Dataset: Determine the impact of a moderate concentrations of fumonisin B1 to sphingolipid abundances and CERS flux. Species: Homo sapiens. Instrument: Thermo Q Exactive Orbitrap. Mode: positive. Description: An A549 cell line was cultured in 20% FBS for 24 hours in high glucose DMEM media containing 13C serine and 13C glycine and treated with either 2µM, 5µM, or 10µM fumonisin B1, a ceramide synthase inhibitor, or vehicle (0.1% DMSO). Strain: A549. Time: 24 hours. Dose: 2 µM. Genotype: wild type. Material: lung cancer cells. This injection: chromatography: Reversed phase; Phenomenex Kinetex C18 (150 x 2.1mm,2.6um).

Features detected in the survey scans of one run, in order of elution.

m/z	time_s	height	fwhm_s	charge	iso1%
1440.993	868	3.5e5	8	1	79
556.530	868	2.7e5	6	1	28
1419.923	868	2.0e5	8	-	-
1322.265	868	1.5e5	4	1	114
1446.951	868	1.4e5	5	-	-
844.736	869	1.5e6	9	-	-
616.630	869	7.5e5	6	1	47
1324.272	869	4.5e5	5	1	96
615.627	869	3.2e5	5	-	-
868.721	869	2.4e5	6	-	-
1302.290	869	1.8e5	4	1	117
1398.942	869	1.8e5	8	-	-
1361.379	869	1.6e5	4	-	-
807.728	869	1.4e5	25	-	-
1395.933	869	1.3e6	8	1	79
856.716	869	3.3e5	7	1	54
688.601	869	2.9e5	6	1	67
865.714	870	5.3e5	9	1	55
690.608	870	4.4e5	6	1	49
1417.914	870	4.1e5	8	1	99
773.664	870	1.7e5	12	-	-
900.803	870	1.5e5	14	-	-
768.708	870	1.1e6	11	-	-
1373.950	870	6.6e5	8	1	94
1393.986	870	3.6e5	7	-	-
919.760	870	2.7e5	30	-	-
1439.896	870	2.0e5	8	-	-
1164.704	870	1.6e5	17	-	-
806.725	871	2.0e5	34	-	-
908.712	871	1.6e5	5	1	62
608.634	871	1.5e5	6	-	-
523.473	871	1.4e5	13	-	-
605.549	872	4.9e5	7	1	41
656.583	872	3.5e5	10	1	51
689.718	872	3.5e5	8	1	49
1440.899	872	1.9e5	9	1	42
1165.707	872	1.7e5	12	-	-
313.274	872	1.7e5	10	-	-
901.805	872	1.4e5	10	-	-
565.556	872	6.5e5	6	1	34
706.744	872	3.0e5	7	1	52
800.690	872	1.7e5	12	-	-
583.567	873	5.5e5	6	1	44
699.649	873	3.2e5	11	-	-
868.678	873	2.5e5	12	1	81
660.657	874	1.2e6	6	1	45
700.650	874	7.8e5	6	1	41
676.661	874	4.2e5	7	-	-
698.643	874	3.0e5	7	-	-
677.665	874	3.0e5	7	-	-
832.671	874	1.3e6	7	1	41
678.667	874	9.9e5	6	1	40
658.650	874	6.1e5	6	1	65
854.653	874	3.4e5	6	1	45
689.645	874	2.6e5	8	1	62
852.647	874	2.4e5	8	1	66
997.628	874	2.1e5	5	1	49
830.665	875	1.0e6	7	1	56
587.586	877	4.9e5	6	1	34
642.604	878	9.3e5	6	1	41
607.567	878	1.1e6	6	1	45
341.305	878	2.3e5	8	-	-
647.559	879	7.5e5	6	1	44
856.680	879	4.8e5	8	1	60
892.740	879	1.8e5	16	1	69
894.693	880	7.4e5	16	-	-
1444.933	882	4.3e5	9	1	47
1421.948	882	1.5e6	8	1	85
895.697	882	4.2e5	15	1	30
968.772	882	4.0e5	47	1	76
1378.977	883	1.4e5	9	1	101
1399.966	883	7.6e5	8	1	92
1443.930	883	4.7e5	9	-	-
1465.912	883	1.9e5	8	1	107
1353.352	883	1.8e5	10	1	89
2258.613	884	2.1e5	15	-	-
634.652	885	4.7e5	6	1	43
1138.323	886	1.0e6	14	2	112
1137.323	886	3.2e5	13	-	-
901.736	886	2.0e5	10	-	-
2260.613	887	2.6e5	14	1	82
1141.821	887	1.8e5	12	-	-
920.709	888	7.2e5	12	-	-
1137.823	888	7.1e5	14	-	-
2259.613	888	3.1e5	13	-	-
654.668	889	1.2e6	6	1	43
1141.321	889	3.4e5	12	-	-
653.665	889	3.1e5	6	-	-
676.649	889	3.1e5	6	1	42
2257.614	889	1.4e5	14	-	-
668.619	889	4.6e5	10	1	56
921.713	890	4.1e5	11	1	27
652.662	890	3.4e5	6	-	-
878.818	890	2.7e5	24	1	54
863.692	890	1.5e6	10	1	65
673.575	890	3.7e5	9	1	42
633.582	890	3.2e5	9	1	48
901.648	890	1.8e5	10	-	-
1388.970	890	1.6e5	8	1	39
885.674	891	1.2e6	10	1	65
946.727	891	3.1e5	9	1	67
825.775	891	2.6e5	18	-	-
882.688	891	2.6e5	6	1	44
1410.952	891	2.3e5	9	-	-
920.313	891	3.2e5	5	1	80
1404.993	892	5.6e5	9	1	81
1468.012	892	1.8e5	10	-	-
1409.948	893	2.8e5	8	-	-
1668.459	893	2.2e5	7	1	72
1387.967	893	1.6e5	11	-	-
824.771	894	4.3e5	18	-	-
1665.462	894	2.7e5	6	1	118
1467.009	894	2.0e5	12	-	-
1664.460	894	1.6e5	5	-	-
678.667	894	3.0e5	6	1	34
676.662	894	1.6e5	6	-	-
688.603	896	9.2e5	10	1	46
369.352	896	5.8e5	12	1	31
693.559	896	3.8e5	12	1	54
1446.018	896	3.2e5	8	1	26
1447.964	897	9.1e5	9	1	93
1425.982	897	4.9e5	9	1	96
1469.946	897	3.2e5	9	1	100
1491.928	897	1.6e5	10	1	85
648.657	897	7.2e5	6	1	44
666.667	897	5.8e5	6	1	42
646.650	897	3.8e5	5	-	-
647.654	897	2.8e5	6	-	-
922.728	898	1.4e6	9	1	55
1445.015	898	8.0e5	9	-	-
799.679	898	4.4e5	13	-	-
688.649	898	3.6e5	6	1	43
944.710	898	2.3e5	9	1	52
694.635	898	3.1e5	9	1	44
664.661	898	3.0e5	6	1	63
874.699	898	2.7e5	10	1	29
686.642	898	2.0e5	7	1	71
523.473	898	1.8e5	13	1	38
659.598	898	1.7e5	7	1	39
906.756	898	1.6e5	29	-	-
924.740	899	3.1e5	17	1	49
800.683	899	2.2e5	14	1	33
699.590	899	1.6e5	9	1	46
873.695	901	3.6e5	10	-	-
1375.966	903	3.1e5	10	-	-
1396.003	903	1.4e5	10	1	29
1397.949	903	5.7e5	9	1	84
1392.994	904	1.1e6	9	1	81
948.743	904	2.8e5	13	1	66
1376.970	904	2.6e5	10	1	47
860.712	905	2.3e5	12	-	-
1431.009	905	4.4e5	10	1	96
1419.932	905	1.9e5	9	1	88
1413.982	906	1.5e5	9	-	-
1435.964	907	2.2e5	10	1	92
1475.986	911	1.7e5	10	-	-
1249.851	912	2.0e5	26	-	-
820.848	912	1.9e5	7	1	54
1453.000	912	1.7e5	8	1	54
886.727	913	5.7e5	10	-	-
1426.974	913	4.3e5	11	-	-
1473.979	913	3.9e5	9	1	99
856.716	913	1.6e5	13	1	54
1469.024	913	8.5e5	9	1	97
575.504	913	4.8e5	10	1	41
1447.953	913	4.2e5	11	-	-
994.787	913	3.2e5	16	-	-
1423.021	914	2.3e5	10	-	-
1249.351	914	1.9e5	24	1	115
1467.927	914	3.8e5	12	1	101
1440.939	914	1.9e5	9	1	55
1401.982	915	1.6e6	11	1	91
887.730	915	2.9e5	13	1	36
995.791	915	2.4e5	17	1	39
1445.945	915	9.6e5	10	1	82
1250.851	915	2.0e5	24	-	-
1425.970	916	1.2e6	11	-	-
912.743	916	2.8e5	12	1	52
1439.935	916	2.1e5	10	-	-
782.724	917	3.3e5	20	1	49
699.596	917	8.1e5	8	1	47
721.578	917	1.8e5	7	-	-
1458.027	921	2.2e5	10	1	48
1457.024	923	2.2e5	13	-	-
732.618	923	1.7e5	8	1	56
727.567	923	1.4e5	7	1	59
944.771	927	4.4e5	26	-	-
549.488	928	4.4e5	15	-	-
1495.950	928	2.3e5	10	-	-
1072.810	928	1.7e5	10	-	-
1722.469	928	1.5e5	18	-	-
680.683	928	9.9e5	7	1	44
702.665	928	6.1e5	7	1	35
701.661	928	1.9e5	7	-	-
1071.311	928	1.6e5	10	-	-
662.672	929	1.3e6	6	1	45
1427.997	930	1.8e6	10	1	91
678.676	930	4.2e5	7	-	-
679.680	930	3.3e5	7	-	-
915.685	930	3.0e5	16	1	67
1465.951	930	2.5e5	9	1	92
1471.961	930	1.1e6	10	1	84
660.665	930	6.2e5	6	1	63
700.657	930	3.3e5	7	-	-
636.666	930	3.0e5	7	1	54
1407.008	930	3.0e5	10	1	101
601.519	930	2.7e5	10	1	52
974.730	930	2.3e5	11	-	-
1071.811	930	1.8e5	11	2	89
1411.963	930	1.6e5	9	1	86
1487.933	930	1.5e5	9	1	104
899.711	931	9.7e5	14	1	70
844.739	931	6.0e5	13	1	60
1493.943	931	4.9e5	9	1	82
825.695	931	4.7e5	34	1	55
1495.039	931	2.1e5	11	1	106
669.558	931	2.2e5	12	-	-
1472.461	931	1.5e5	6	1	67
550.492	931	1.5e5	16	-	-
973.726	932	3.2e5	11	-	-
1738.478	932	1.5e5	6	1	156
1483.454	932	1.5e5	8	-	-
901.717	933	2.1e5	13	-	-
584.562	933	3.6e5	7	1	43
684.614	933	3.3e5	13	1	41
941.805	933	2.1e5	8	-	-
896.709	934	3.1e5	13	1	59
1743.477	934	1.6e5	5	-	-
1723.467	934	1.5e5	23	-	-
858.696	934	4.2e5	7	1	61
664.603	934	3.8e5	12	1	50
1650.448	936	7.6e5	21	-	-
1648.449	937	1.1e6	21	-	-
1651.447	939	5.3e5	23	-	-
522.561	939	2.1e5	6	1	43
1647.450	939	9.0e5	21	-	-
1646.450	939	5.5e5	21	-	-
1649.449	941	1.0e6	23	-	-
1652.447	941	3.0e5	20	1	58
670.635	942	1.8e5	7	1	41
635.598	942	1.4e5	9	1	38
1437.980	942	5.3e5	12	1	75
1415.997	942	2.4e5	11	1	98
994.331	942	2.2e5	8	1	93
898.771	942	1.8e5	34	-	-
748.791	943	2.2e5	8	1	62
731.765	943	2.1e5	9	1	56
1459.962	943	1.6e5	12	1	105
1433.024	943	9.3e5	12	1	92
967.821	945	2.6e5	11	-	-
1064.304	945	1.8e5	6	2	104
1475.995	946	1.2e6	12	1	89
1455.017	946	4.9e5	12	-	-
1519.958	946	1.7e5	12	-	-
1065.303	946	1.5e5	9	-	-
1377.981	946	1.5e5	9	1	82
1395.008	947	4.9e5	8	1	88
1399.964	947	2.7e5	9	1	76
922.725	947	4.9e5	13	1	58
782.724	947	4.2e5	12	1	52
1454.013	948	6.3e5	12	-	-
1497.977	948	4.1e5	12	1	84
968.824	948	1.7e5	9	1	36
661.614	948	2.8e5	17	1	43
701.606	948	2.8e5	13	-	-
1520.961	948	1.6e5	12	1	66
665.570	948	1.4e5	122	-	-
696.651	949	4.2e5	14	-	-
1456.020	949	2.6e5	11	1	41
926.758	949	5.2e5	16	1	69
1479.005	949	1.8e5	12	1	43
697.654	950	2.2e5	11	-	-
882.755	950	2.1e5	15	1	63
850.787	952	1.4e5	27	1	65
1211.842	954	4.5e5	17	-	-
1213.341	955	8.1e5	19	2	95
1211.342	956	2.0e5	14	-	-
2408.651	956	1.5e5	15	-	-
1212.342	957	6.7e5	18	2	118
1443.016	957	1.7e5	10	-	-
577.520	957	1.5e5	9	1	41
1425.979	958	1.3e6	9	1	89
1459.039	958	7.0e5	11	1	85
1403.997	958	6.7e5	10	1	85
1447.962	958	4.0e5	9	1	102
1463.995	958	3.5e5	10	1	82
871.759	958	1.1e6	16	-	-
870.755	960	1.8e6	17	-	-
875.711	960	2.5e5	15	1	77
1469.942	960	2.1e5	10	1	73
904.833	960	2.0e5	22	-	-
925.726	960	5.6e5	33	1	68
872.762	960	3.8e5	14	-	-
997.797	960	2.1e5	11	-	-
941.700	960	2.0e5	19	-	-
1442.013	960	1.7e5	10	-	-
999.742	961	2.8e5	12	1	75
949.725	961	1.7e5	11	-	-
1020.802	963	1.5e5	12	-	-
944.771	964	1.3e6	13	1	68
728.623	964	1.6e5	6	-	-
619.543	965	5.1e5	12	1	51
614.587	965	4.8e5	10	-	-
722.666	965	5.6e5	9	1	51
950.730	965	1.5e5	10	-	-
1498.058	966	4.0e5	13	1	54
687.629	966	2.5e5	10	-	-
942.704	966	1.4e5	21	-	-
727.621	967	3.6e5	9	-	-
950.757	967	1.5e5	12	-	-
1497.054	967	4.6e5	12	-	-
697.592	967	2.6e5	11	-	-
615.591	967	2.2e5	9	-	-
1311.173	967	1.6e5	6	1	92
769.674	967	1.5e5	13	-	-
721.580	968	6.5e5	13	1	16
1411.205	969	4.8e5	9	1	108
1502.009	969	2.5e5	12	-	-
1500.064	969	1.5e5	7	-	-
698.596	969	1.5e5	13	-	-
1485.971	969	1.4e5	10	-	-
603.535	970	2.7e5	13	1	51
1489.948	970	1.6e5	11	-	-
1516.316	970	1.6e5	10	1	73
1414.215	970	1.5e5	11	-	-
1430.012	970	1.6e6	13	-	-
735.548	970	8.4e5	12	1	51
1455.004	970	4.6e5	13	-	-
575.504	970	4.1e5	24	1	42
717.629	970	3.7e5	10	-	-
1503.012	970	1.9e5	12	-	-
858.755	970	1.5e5	32	-	-
908.865	970	1.4e5	28	-	-
1473.976	971	9.4e5	14	-	-
1510.356	971	4.2e5	9	-	-
1433.022	971	2.8e5	12	-	-
392.228	971	1.5e5	26	-	-
344.225	971	1.4e5	140	-	-
1475.983	971	4.8e5	14	-	-
1451.052	972	2.6e5	13	-	-
1490.952	972	1.5e5	13	-	-
1495.957	972	4.5e5	13	-	-
1511.359	972	4.4e5	9	1	48
924.786	972	1.7e5	13	-	-
844.785	972	1.5e5	9	-	-
1431.016	973	1.3e6	13	1	47
838.786	973	1.5e5	25	-	-
1456.008	973	1.4e5	13	-	-
827.786	973	1.4e5	11	-	-
1614.464	974	1.7e5	8	-	-
1515.311	974	1.7e5	9	-	-
393.195	974	1.4e5	20	-	-
834.700	974	9.7e5	12	1	56
1474.979	974	8.6e5	14	-	-
556.535	975	1.2e6	12	1	42
1609.508	975	3.6e5	8	1	111
1467.967	975	2.1e5	12	1	96
812.765	975	1.3e6	12	-	-
1496.962	975	4.6e5	11	1	43
734.526	975	1.7e5	7	-	-
841.802	975	1.4e5	11	-	-
817.720	976	2.1e5	12	-	-
1476.988	976	2.1e5	13	-	-
843.781	976	2.0e5	12	-	-
854.798	976	1.5e5	13	-	-
1485.055	976	1.4e5	13	1	97
808.740	976	6.7e5	22	-	-
542.510	976	2.5e5	10	-	-
1409.024	976	1.4e5	9	1	111
601.519	976	1.4e5	26	-	-
915.764	977	2.0e5	9	2	125
1615.467	977	1.9e5	8	1	61
1813.499	977	1.8e5	7	1	113
809.744	979	3.6e5	19	-	-
851.711	979	3.3e5	46	-	-
847.759	980	1.3e6	44	1	30
729.677	981	1.6e5	8	1	52
882.756	982	2.8e5	12	1	68
852.714	983	1.7e5	32	-	-
1439.996	987	1.8e5	10	-	-
1425.394	988	6.1e5	13	1	113
1478.011	988	1.2e6	13	1	90
1499.993	989	4.0e5	14	-	-
1456.029	989	6.3e5	13	1	90
1435.040	989	3.2e5	10	1	93
1440.999	989	1.6e5	11	1	51
1521.975	990	2.2e5	14	1	88
973.797	990	1.7e5	13	1	36
1424.394	990	4.6e5	12	-	-
991.716	990	1.5e5	12	1	55
1500.997	991	4.0e5	13	1	56
975.742	991	3.5e5	16	1	72
1458.036	991	2.7e5	14	1	39
972.794	991	6.8e5	15	-	-
901.727	991	4.4e5	18	-	-
378.402	992	1.7e5	12	-	-
653.606	993	9.0e5	13	-	-
902.730	993	3.0e5	17	1	38
1798.487	993	1.9e5	29	-	-
668.577	993	1.7e5	12	1	50
